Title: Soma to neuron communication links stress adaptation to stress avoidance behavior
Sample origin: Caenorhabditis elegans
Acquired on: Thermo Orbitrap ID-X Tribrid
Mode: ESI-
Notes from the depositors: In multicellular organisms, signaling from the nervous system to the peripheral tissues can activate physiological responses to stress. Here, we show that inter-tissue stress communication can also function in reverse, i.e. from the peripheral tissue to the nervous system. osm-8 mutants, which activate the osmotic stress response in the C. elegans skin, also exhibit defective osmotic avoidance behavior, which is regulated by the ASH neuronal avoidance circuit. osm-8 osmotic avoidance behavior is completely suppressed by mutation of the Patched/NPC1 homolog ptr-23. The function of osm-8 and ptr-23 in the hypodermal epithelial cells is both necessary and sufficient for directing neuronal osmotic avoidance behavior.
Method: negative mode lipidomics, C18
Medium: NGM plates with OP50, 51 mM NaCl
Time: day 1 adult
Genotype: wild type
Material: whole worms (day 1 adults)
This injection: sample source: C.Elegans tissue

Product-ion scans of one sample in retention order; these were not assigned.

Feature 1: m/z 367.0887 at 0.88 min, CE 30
59.0138 = 36;
212.9464 = 12;
367.0894 = 100

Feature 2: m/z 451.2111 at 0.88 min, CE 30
61.9883 = 89;
89.0248 = 95;
146.0151 = 88;
207.1893 = 88;
218.0979 = 83;
225.0041 = 82;
263.8446 = 79;
299.9376 = 100;
343.3638 = 82

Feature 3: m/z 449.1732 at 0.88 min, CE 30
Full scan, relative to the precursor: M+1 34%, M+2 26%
59.0137 = 96;
61.9885 = 100;
131.8981 = 61;
187.9308 = 62;
202.2330 = 67

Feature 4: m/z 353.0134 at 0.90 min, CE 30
59.0137 = 100;
148.0079 = 42;
269.0177 = 41;
299.0268 = 62

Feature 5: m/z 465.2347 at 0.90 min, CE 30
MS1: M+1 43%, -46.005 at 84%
87.0085 = 21;
107.0988 = 16;
145.0508 = 17;
198.0059 = 15;
465.2336 = 100

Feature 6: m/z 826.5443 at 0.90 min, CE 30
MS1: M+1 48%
89.9609 = 93;
101.6674 = 100;
105.7563 = 94;
147.6257 = 89;
801.2334 = 99

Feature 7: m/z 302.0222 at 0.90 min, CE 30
53.0050 = 18;
59.0138 = 100;
63.9405 = 18;
235.9379 = 18;
285.9939 = 30;
302.0254 = 75

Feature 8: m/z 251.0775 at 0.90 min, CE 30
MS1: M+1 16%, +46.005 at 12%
123.1412 = 20;
219.0505 = 100;
251.0789 = 26

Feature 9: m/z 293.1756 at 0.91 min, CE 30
59.0137 = 32;
193.1598 = 90;
220.1471 = 42;
221.1553 = 74;
236.1063 = 100;
249.1862 = 66;
293.1767 = 57

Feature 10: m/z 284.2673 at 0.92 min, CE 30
59.0138 = 100;
65.2714 = 8;
75.5268 = 7;
160.7005 = 8;
206.4425 = 9;
225.0081 = 14;
274.5883 = 8;
284.2676 = 87

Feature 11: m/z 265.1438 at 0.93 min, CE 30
89.9812 = 56;
96.9605 = 100;
257.7918 = 43

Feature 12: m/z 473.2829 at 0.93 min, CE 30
59.0139 = 100;
473.2835 = 5

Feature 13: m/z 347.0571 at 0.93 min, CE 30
59.0138 = 100;
74.7995 = 11;
94.1698 = 10;
125.6562 = 11;
238.4194 = 11;
242.7276 = 10

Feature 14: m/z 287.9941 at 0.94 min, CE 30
59.0138 = 100;
200.9145 = 7

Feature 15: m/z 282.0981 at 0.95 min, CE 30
281.2090 = 6;
281.2487 = 100;
282.0981 = 8;
282.2524 = 49

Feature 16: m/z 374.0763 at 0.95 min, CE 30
59.0138 = 9;
61.9883 = 49;
225.0080 = 16;
226.0090 = 15;
250.1055 = 4;
358.0149 = 100;
358.0721 = 5;
359.0099 = 8

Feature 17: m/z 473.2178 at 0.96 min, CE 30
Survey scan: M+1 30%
59.0139 = 100

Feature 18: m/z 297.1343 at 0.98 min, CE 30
59.0139 = 100

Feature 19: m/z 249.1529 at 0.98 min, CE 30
60.5495 = 100;
101.1027 = 81

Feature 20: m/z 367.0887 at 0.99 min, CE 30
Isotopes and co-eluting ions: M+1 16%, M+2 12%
59.0138 = 10;
93.0866 = 6;
106.0046 = 6;
242.1359 = 6;
351.0586 = 11;
367.0894 = 100

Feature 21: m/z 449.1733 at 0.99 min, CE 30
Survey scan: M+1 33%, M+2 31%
59.0140 = 85;
60.0151 = 64;
61.9885 = 100;
127.0510 = 52;
391.1507 = 63

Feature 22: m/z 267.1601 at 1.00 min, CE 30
235.1819 = 100

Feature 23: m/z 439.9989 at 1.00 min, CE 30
59.0138 = 36;
61.9883 = 100;
66.4538 = 19;
152.2066 = 18;
223.9420 = 16

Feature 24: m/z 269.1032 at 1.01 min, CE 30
59.0141 = 82;
69.0624 = 63;
72.9932 = 100;
143.0716 = 81;
178.2119 = 58;
225.1873 = 77

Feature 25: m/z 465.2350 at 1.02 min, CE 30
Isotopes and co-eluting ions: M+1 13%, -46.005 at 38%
53.9213 = 11;
87.0091 = 19;
267.9711 = 9;
465.2354 = 100

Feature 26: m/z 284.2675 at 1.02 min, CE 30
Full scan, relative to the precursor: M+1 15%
59.0140 = 27;
59.8928 = 9;
224.1102 = 12;
255.8770 = 11;
284.2672 = 100

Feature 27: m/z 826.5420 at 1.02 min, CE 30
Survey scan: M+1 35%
112.4355 = 72;
113.1081 = 73;
123.2757 = 69;
124.4387 = 98;
170.7836 = 64;
826.5303 = 100

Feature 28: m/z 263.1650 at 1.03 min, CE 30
59.0138 = 28;
75.9168 = 15;
116.0506 = 54;
263.1671 = 100

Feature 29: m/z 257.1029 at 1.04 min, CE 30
50.0459 = 47;
53.0629 = 50;
56.0267 = 52;
87.0089 = 80;
137.0611 = 100

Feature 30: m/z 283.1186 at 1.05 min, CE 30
59.0137 = 96;
77.0727 = 50;
83.0501 = 97;
109.8977 = 44;
145.9095 = 49;
201.0247 = 100;
239.1648 = 65

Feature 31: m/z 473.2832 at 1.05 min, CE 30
59.0139 = 100

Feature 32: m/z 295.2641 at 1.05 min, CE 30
59.0139 = 46;
63.9503 = 11;
162.0265 = 21;
213.1498 = 17;
230.9888 = 15;
231.0725 = 11;
295.2662 = 100

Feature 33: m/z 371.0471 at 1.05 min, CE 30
59.0137 = 84;
65.1163 = 15;
66.3018 = 14;
83.7867 = 15;
165.7160 = 15;
210.6260 = 17;
293.0694 = 69;
353.0352 = 100

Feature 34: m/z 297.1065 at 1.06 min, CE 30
59.0138 = 22;
62.9198 = 12;
121.0297 = 27;
127.8709 = 18;
163.0334 = 100;
177.0494 = 28;
207.8354 = 15;
233.2117 = 14;
279.0981 = 21;
297.1077 = 23

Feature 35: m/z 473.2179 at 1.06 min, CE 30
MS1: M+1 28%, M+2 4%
59.0139 = 100

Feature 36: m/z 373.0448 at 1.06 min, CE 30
59.0138 = 10;
225.0078 = 28;
357.0138 = 100;
373.0449 = 5

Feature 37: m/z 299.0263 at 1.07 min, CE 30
59.0139 = 23;
217.0033 = 55;
282.9953 = 38;
299.0267 = 100

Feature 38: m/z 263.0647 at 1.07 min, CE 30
59.0140 = 14;
116.0508 = 48;
130.0533 = 12;
252.9674 = 13;
263.0645 = 100

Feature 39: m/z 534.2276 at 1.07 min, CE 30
61.9883 = 39;
99.1192 = 17;
100.9337 = 100;
121.0295 = 48;
158.9756 = 83;
168.8255 = 16;
250.7780 = 16;
279.2332 = 18;
319.2232 = 16

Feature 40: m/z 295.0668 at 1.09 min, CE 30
59.0139 = 18;
213.1508 = 5;
221.1531 = 5;
222.1589 = 10;
223.1642 = 5;
237.1090 = 7;
238.1123 = 6;
250.1886 = 4;
295.0686 = 100

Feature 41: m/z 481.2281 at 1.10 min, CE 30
61.9885 = 100;
87.0089 = 82;
97.0659 = 62;
217.0067 = 55;
456.3183 = 60

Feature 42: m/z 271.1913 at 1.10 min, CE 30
57.0348 = 43;
59.0139 = 66;
73.0294 = 52;
87.0086 = 84;
183.1031 = 60;
227.1309 = 52;
251.9887 = 39;
253.1815 = 55;
271.1923 = 100

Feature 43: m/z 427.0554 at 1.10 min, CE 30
59.0139 = 69;
89.0018 = 17;
110.9589 = 18;
186.7821 = 17;
205.1603 = 37;
367.0903 = 22;
427.0559 = 100

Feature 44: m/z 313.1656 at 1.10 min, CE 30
59.0140 = 100;
81.0396 = 26;
91.0219 = 76;
295.0697 = 95;
313.1670 = 42

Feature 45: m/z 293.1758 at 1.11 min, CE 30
59.0138 = 21;
71.0138 = 7;
192.1155 = 7;
193.1598 = 68;
220.1467 = 28;
221.1547 = 80;
233.1037 = 16;
236.1054 = 100;
249.1860 = 30;
293.1764 = 43

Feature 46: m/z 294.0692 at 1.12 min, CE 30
193.1599 = 16;
194.1637 = 9;
220.1468 = 10;
221.1538 = 29;
222.1580 = 14;
236.1053 = 31;
237.1094 = 18;
249.1865 = 10;
250.1886 = 7;
294.0713 = 100

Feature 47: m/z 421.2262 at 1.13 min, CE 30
59.0139 = 24;
80.9652 = 100;
113.0610 = 18;
375.2542 = 14;
421.2237 = 46

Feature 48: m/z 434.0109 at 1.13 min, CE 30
59.0139 = 9;
61.9883 = 5;
284.9753 = 7;
285.9762 = 8;
374.2449 = 100;
434.0146 = 6

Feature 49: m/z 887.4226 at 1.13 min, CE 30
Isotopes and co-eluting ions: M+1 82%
107.1177 = 87;
150.8873 = 92;
225.2235 = 98;
473.2959 = 100

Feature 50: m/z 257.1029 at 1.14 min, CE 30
57.0347 = 25;
59.0135 = 26;
73.0292 = 26;
87.0088 = 53;
97.0664 = 28;
153.0929 = 47;
155.0735 = 25;
197.0821 = 26;
213.1147 = 38;
257.1049 = 100

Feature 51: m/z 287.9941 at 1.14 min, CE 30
59.0138 = 100;
129.0921 = 66;
203.9729 = 10;
227.9731 = 17

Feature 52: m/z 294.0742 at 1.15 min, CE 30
59.0139 = 17;
193.1600 = 16;
194.1641 = 16;
221.1543 = 21;
222.1587 = 12;
234.1045 = 11;
236.1063 = 22;
237.1096 = 10;
249.1862 = 10;
294.0701 = 100

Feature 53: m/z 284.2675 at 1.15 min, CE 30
59.0139 = 28;
66.9351 = 8;
87.0092 = 10;
102.8510 = 8;
104.8516 = 8;
111.0445 = 8;
121.0296 = 10;
202.0281 = 10;
284.2671 = 100

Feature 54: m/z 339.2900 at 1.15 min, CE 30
59.0140 = 10;
78.8766 = 8;
163.0339 = 42;
339.2938 = 100

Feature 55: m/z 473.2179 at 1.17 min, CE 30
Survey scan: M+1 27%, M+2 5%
59.0139 = 100

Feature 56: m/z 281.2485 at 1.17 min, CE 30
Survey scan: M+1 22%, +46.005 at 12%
239.8935 = 1;
281.2485 = 100

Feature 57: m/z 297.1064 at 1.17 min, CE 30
59.0140 = 66;
121.0296 = 100;
174.9434 = 44

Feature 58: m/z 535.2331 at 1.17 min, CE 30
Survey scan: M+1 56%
59.0137 = 5;
61.9884 = 5;
87.0087 = 4;
113.0613 = 4;
121.0295 = 100;
210.0327 = 4

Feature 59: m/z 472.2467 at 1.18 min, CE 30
59.0139 = 100

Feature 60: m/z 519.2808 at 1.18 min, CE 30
59.0136 = 100;
61.9881 = 60;
97.0662 = 56;
117.0912 = 52;
127.1652 = 53;
236.0951 = 52;
333.8896 = 47;
370.9053 = 57;
375.6938 = 56;
437.9782 = 52

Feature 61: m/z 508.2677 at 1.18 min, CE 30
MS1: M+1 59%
54.8913 = 18;
59.0757 = 17;
61.9883 = 76;
79.0713 = 18;
100.0786 = 17;
129.0044 = 20;
284.9744 = 46;
285.9738 = 31;
293.2126 = 100

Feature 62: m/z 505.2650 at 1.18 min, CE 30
59.0140 = 51;
87.0087 = 40;
97.0662 = 44;
99.0454 = 28;
339.2852 = 29;
367.7431 = 29;
487.0245 = 100;
488.0185 = 43

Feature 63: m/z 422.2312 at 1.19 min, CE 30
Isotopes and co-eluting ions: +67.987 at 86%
61.9884 = 35;
80.9652 = 78;
214.1336 = 27;
283.0562 = 24;
422.2327 = 100

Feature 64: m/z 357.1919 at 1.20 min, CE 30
59.0140 = 100;
87.0091 = 57;
143.0708 = 33;
183.9737 = 26;
187.9148 = 26;
348.3284 = 26

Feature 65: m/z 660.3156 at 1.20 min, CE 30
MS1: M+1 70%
74.8965 = 4;
78.9591 = 14;
89.0247 = 4;
129.9138 = 4;
152.9957 = 7;
333.0596 = 10;
414.7062 = 4;
424.2257 = 4;
608.4930 = 5;
660.3153 = 100

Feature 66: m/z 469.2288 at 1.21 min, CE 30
57.0346 = 45;
59.0140 = 100;
61.9881 = 48;
113.0613 = 45;
143.9077 = 36;
172.8558 = 34;
175.9792 = 35;
397.2162 = 36

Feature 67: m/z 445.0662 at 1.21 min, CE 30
59.0138 = 100;
284.9760 = 5;
353.0375 = 5;
355.1684 = 43;
385.1786 = 27;
427.0551 = 10

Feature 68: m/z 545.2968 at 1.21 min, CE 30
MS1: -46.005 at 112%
59.0139 = 89;
61.9882 = 68;
87.0087 = 41;
97.0659 = 100;
100.9334 = 55;
129.1611 = 39;
159.0673 = 83;
335.7656 = 39;
413.4117 = 41;
493.1678 = 42

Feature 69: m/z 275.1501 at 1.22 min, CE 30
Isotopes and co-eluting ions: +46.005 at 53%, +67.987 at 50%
57.0346 = 32;
59.0136 = 65;
87.0089 = 37;
141.1681 = 28;
143.0707 = 34;
180.9074 = 34;
224.8028 = 28;
275.1519 = 100

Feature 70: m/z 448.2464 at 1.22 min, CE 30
59.0140 = 7;
61.9883 = 100;
78.9592 = 9;
152.9957 = 17;
171.0061 = 19;
225.0078 = 6;
374.2116 = 8;
448.2476 = 84

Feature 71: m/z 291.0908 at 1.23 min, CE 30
59.0138 = 49;
149.0009 = 22;
291.0907 = 100

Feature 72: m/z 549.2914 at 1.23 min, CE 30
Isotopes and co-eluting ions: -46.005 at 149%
110.8346 = 88;
230.4623 = 100;
246.8527 = 83

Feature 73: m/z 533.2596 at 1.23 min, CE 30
59.0139 = 100;
61.9881 = 75;
65.0572 = 56;
87.0089 = 98;
97.0658 = 91;
99.9294 = 55;
143.0353 = 56;
219.9721 = 60;
304.7665 = 59;
500.8219 = 65

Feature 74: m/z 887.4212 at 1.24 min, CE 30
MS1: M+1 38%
124.6733 = 75;
143.2469 = 89;
741.2996 = 100

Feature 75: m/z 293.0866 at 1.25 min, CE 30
59.0138 = 100;
193.1602 = 6;
217.0737 = 5;
233.1035 = 78

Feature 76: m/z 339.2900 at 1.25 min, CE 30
59.0139 = 11;
179.2232 = 10;
339.2935 = 100

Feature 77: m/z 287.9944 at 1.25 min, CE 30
59.0138 = 100;
73.0292 = 10;
129.0919 = 15;
227.9736 = 11

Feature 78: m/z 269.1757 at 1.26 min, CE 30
57.0346 = 63;
269.1772 = 100

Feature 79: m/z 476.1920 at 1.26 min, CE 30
53.9890 = 10;
59.0138 = 100;
60.0174 = 16;
61.0183 = 14;
61.9884 = 80;
139.9302 = 11;
170.8513 = 13;
217.0029 = 21

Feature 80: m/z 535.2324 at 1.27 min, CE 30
82.7287 = 13;
87.0083 = 18;
121.0291 = 100;
159.6074 = 13

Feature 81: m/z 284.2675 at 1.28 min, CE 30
59.0139 = 10;
113.0612 = 10;
239.9235 = 9;
284.2672 = 100

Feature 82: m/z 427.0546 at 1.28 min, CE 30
59.0139 = 53;
61.0175 = 21;
113.0595 = 26;
251.2845 = 22;
367.0929 = 78;
427.0568 = 100

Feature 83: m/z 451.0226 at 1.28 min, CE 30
61.9884 = 100;
77.1027 = 39;
147.0585 = 47;
358.9952 = 64;
433.0146 = 48

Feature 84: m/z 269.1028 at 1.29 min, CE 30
180.0446 = 100

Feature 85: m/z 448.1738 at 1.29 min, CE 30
59.0136 = 5;
61.9883 = 100;
104.9920 = 4;
225.0077 = 6;
226.0094 = 6;
406.7565 = 4

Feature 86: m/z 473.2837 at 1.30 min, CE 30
59.0139 = 100;
473.2827 = 7

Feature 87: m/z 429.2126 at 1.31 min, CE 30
59.0139 = 100;
72.1003 = 37;
95.0060 = 39;
149.0614 = 75;
168.1494 = 36;
177.8732 = 36;
199.1373 = 36

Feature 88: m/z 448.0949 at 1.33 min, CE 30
59.0139 = 9;
61.9883 = 100;
225.0081 = 8;
226.0090 = 6

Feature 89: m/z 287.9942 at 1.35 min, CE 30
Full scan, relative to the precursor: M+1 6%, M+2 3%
59.0138 = 100;
203.9736 = 9;
227.9752 = 10

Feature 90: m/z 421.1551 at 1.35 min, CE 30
51.9399 = 17;
55.9662 = 17;
59.0138 = 19;
59.0621 = 18;
80.9650 = 100;
247.1698 = 18;
293.0720 = 23;
367.0901 = 34;
395.8376 = 19

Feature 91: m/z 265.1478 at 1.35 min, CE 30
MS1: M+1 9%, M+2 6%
96.9600 = 9;
265.1479 = 100

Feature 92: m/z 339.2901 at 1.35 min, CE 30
56.8514 = 12;
83.2613 = 13;
88.5111 = 13;
136.9746 = 15;
138.6243 = 12;
166.0002 = 12;
339.2926 = 100

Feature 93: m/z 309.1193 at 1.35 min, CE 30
57.0208 = 34;
59.9879 = 39;
67.0199 = 34;
291.0897 = 100;
291.1981 = 73

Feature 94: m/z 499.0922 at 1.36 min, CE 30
59.0139 = 18;
61.9885 = 15;
68.9959 = 20;
78.9591 = 45;
112.9854 = 100;
152.9960 = 33;
171.0069 = 51;
428.8369 = 11

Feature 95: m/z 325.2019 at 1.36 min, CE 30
55.9250 = 47;
106.1423 = 53;
114.0278 = 60;
177.0954 = 100;
298.3152 = 58

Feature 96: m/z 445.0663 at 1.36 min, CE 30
59.0138 = 100;
353.0381 = 5;
355.1683 = 41;
385.1794 = 29;
427.0547 = 8

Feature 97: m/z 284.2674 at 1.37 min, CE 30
59.0137 = 22;
162.8020 = 10;
237.0380 = 11;
284.2673 = 100

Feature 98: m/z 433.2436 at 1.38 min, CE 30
54.0472 = 10;
59.0139 = 50;
63.0639 = 12;
93.9846 = 11;
284.9743 = 100

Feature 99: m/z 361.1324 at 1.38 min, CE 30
59.0139 = 95;
66.9215 = 14;
179.9647 = 13;
361.1328 = 100

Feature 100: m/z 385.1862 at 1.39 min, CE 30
59.0139 = 100;
171.9344 = 31;
177.0192 = 38;
293.0704 = 60;
367.0914 = 66
